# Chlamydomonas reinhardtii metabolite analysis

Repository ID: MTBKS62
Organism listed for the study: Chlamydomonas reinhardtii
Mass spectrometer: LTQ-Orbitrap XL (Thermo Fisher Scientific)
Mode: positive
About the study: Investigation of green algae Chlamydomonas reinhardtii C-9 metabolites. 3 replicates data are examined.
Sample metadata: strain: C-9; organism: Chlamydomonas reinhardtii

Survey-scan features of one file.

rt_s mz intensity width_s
571 404.1711 3.9e4 34
571 399.7289 3.1e4 54
573 227.1026 1.0e5 20
573 885.2572 4.9e4 37
573 245.1131 4.4e4 22
573 221.0954 3.9e4 16
573 1362.7644 3.8e4 46
573 320.0964 3.7e4 11
573 326.2073 3.5e4 17
573 212.1029 3.3e4 15
576 249.1267 1.2e5 20
576 235.1750 9.2e4 23
576 235.1869 7.1e4 77
576 266.2325 4.4e4 158
576 168.1130 4.0e4 16
576 434.6519 3.5e4 32
579 433.2477 8.4e4 24
579 359.2288 8.1e4 40
579 839.4269 3.3e4 159
579 898.4073 3.2e4 33
579 1210.7963 3.1e4 107
582 435.2599 1.6e5 18
582 413.6650 7.3e4 18
582 403.6700 7.2e4 26
582 350.1807 5.9e4 18
582 428.6702 4.5e4 24
582 322.1760 4.5e4 18
582 610.2117 3.3e4 23
582 806.3325 3.3e4 33
584 843.4541 1.4e5 15
584 472.1114 1.3e5 12
584 166.0997 1.2e5 12
584 166.0632 6.4e4 12
584 874.9457 5.9e4 22
584 579.2700 5.8e4 25
584 166.0661 5.4e4 12
584 617.4199 5.0e4 45
584 214.0474 4.8e4 22
584 166.1148 4.2e4 17
586 420.6545 1.5e5 36
586 166.1006 1.4e5 14
586 172.0967 1.3e5 17
586 963.4279 9.7e4 18
586 205.0826 6.6e4 17
586 1709.9699 6.2e4 48
586 609.2566 4.8e4 60
586 609.2988 4.1e4 77
586 166.3037 3.8e4 12
586 190.0862 3.3e4 9
586 176.9923 3.3e4 24
589 346.1971 1.8e5 22
589 188.0669 1.2e5 14
589 511.1223 1.1e5 12
589 205.1061 1.0e5 10
589 205.0875 9.9e4 14
589 819.4810 8.9e4 30
589 152.0567 8.2e4 14
589 159.0917 5.9e4 14
589 205.1106 5.5e4 14
589 906.3897 5.3e4 37
589 840.3024 4.8e4 22
589 205.0843 4.4e4 14
589 279.9892 4.1e4 17
591 1305.7862 2.1e5 17
591 763.2838 1.9e5 17
591 268.1040 1.5e5 17
591 1371.5573 1.4e5 17
591 302.1499 9.8e4 14
591 970.4576 7.3e4 7
591 887.4168 6.8e4 14
591 166.0703 6.5e4 27
591 307.9880 4.6e4 27
591 166.0517 4.5e4 17
591 370.1761 4.3e4 12
591 898.9090 4.2e4 33
591 198.7838 3.7e4 24
591 641.2705 3.6e4 22
591 309.0133 3.6e4 17
591 1131.8862 3.6e4 19
591 399.2601 3.3e4 53
594 989.4615 1.3e5 17
594 409.1868 1.3e5 12
594 205.0912 1.1e5 17
594 188.0660 9.9e4 22
594 205.1043 8.5e4 17
594 205.0887 8.4e4 17
594 405.1057 5.6e4 12
594 366.0947 4.4e4 12
594 813.4210 3.5e4 36
594 309.9859 3.5e4 24
596 818.4777 1.4e5 91
596 159.1491 7.9e4 17
596 625.2755 6.8e4 41
596 554.2063 4.4e4 17
596 820.3121 4.0e4 36
596 346.2334 3.4e4 72
596 608.2743 3.3e4 33
598 189.1234 1.7e5 20
598 233.1495 1.6e5 15
598 180.0880 1.0e5 15
598 401.2393 9.2e4 17
598 380.3005 6.9e4 17
598 832.4929 5.1e4 64
598 393.2132 4.7e4 29
598 370.1622 4.1e4 10
598 320.1638 4.0e4 38
598 336.1652 3.5e4 20
601 332.1104 1.0e5 28
601 774.3458 7.9e4 13
601 314.2073 6.9e4 17
601 804.2808 5.1e4 33
601 188.0543 4.1e4 10
601 444.2814 3.4e4 14
601 338.2537 3.3e4 15
603 373.2445 7.1e4 33
603 230.1134 6.7e4 22
603 345.2131 6.7e4 28
603 1329.8433 4.1e4 18
603 609.3059 4.0e4 102
603 263.1964 3.6e4 10
603 1087.6105 3.4e4 10
606 189.0870 1.7e5 17
606 402.6439 1.5e5 28
606 305.1529 9.5e4 17
606 366.2022 5.3e4 27
606 1992.6833 4.6e4 21
606 810.8888 4.4e4 39
606 529.3344 3.8e4 20
606 691.3666 3.5e4 20
609 843.4540 1.4e5 28
609 1253.5308 8.8e4 23
609 326.2073 7.9e4 29
609 1710.9728 7.7e4 45
609 415.6989 5.0e4 33
609 1992.8822 4.5e4 18
609 1022.0638 3.6e4 12
609 910.4182 3.5e4 20
612 201.0159 1.8e5 21
612 177.0618 1.7e5 15
612 412.6570 8.3e4 33
612 636.3465 3.4e4 46
612 822.9097 3.4e4 50
615 276.1342 8.9e4 16
615 417.2706 6.9e4 23
615 360.2127 3.6e4 36
618 281.1495 1.7e5 15
622 329.1640 7.4e4 19
622 739.4712 6.0e4 15
622 304.1866 4.6e4 21
624 300.1917 2.0e5 19
624 816.4617 1.3e5 56
624 640.2097 7.7e4 24
624 634.3308 5.9e4 49
624 430.2659 4.4e4 16
627 260.1604 1.3e5 17
627 288.1917 8.9e4 25
627 229.1592 5.9e4 40
627 282.1423 5.9e4 13
627 405.6523 5.7e4 16
627 1434.7122 4.5e4 20
627 741.3554 4.2e4 14
627 176.0917 3.5e4 18
627 230.1518 3.5e4 24
627 726.3438 3.4e4 15
627 389.6492 3.3e4 44
627 408.7342 3.2e4 67
629 823.2950 9.8e4 53
629 465.6886 5.9e4 23
629 824.8270 4.4e4 13
629 1215.5770 3.9e4 18
629 633.1682 3.2e4 9
631 268.0937 1.9e5 16
631 268.1181 1.7e5 9
631 268.0902 1.4e5 16
631 268.1143 1.3e5 13
631 268.1218 7.4e4 9
631 268.0806 7.0e4 13
631 268.1263 6.9e4 11
631 479.1190 4.3e4 16
631 268.1370 4.2e4 9
631 838.9253 4.1e4 169
631 268.1345 4.0e4 18
631 1114.5511 3.5e4 50
633 268.0979 2.0e5 18
633 407.1673 2.0e5 26
633 411.6491 1.1e5 36
633 741.6897 4.0e4 16
633 1231.8201 4.0e4 37
633 377.1851 3.6e4 22
633 1369.7956 3.2e4 11
635 812.3358 1.9e5 23
635 396.2128 1.3e5 16
635 405.6549 1.3e5 13
635 405.6768 1.2e5 21
635 1218.8077 1.1e5 60
635 854.3179 1.1e5 36
635 405.6587 1.1e5 13
635 548.2694 1.1e5 27
635 810.8295 1.1e5 21
635 235.1750 1.0e5 55
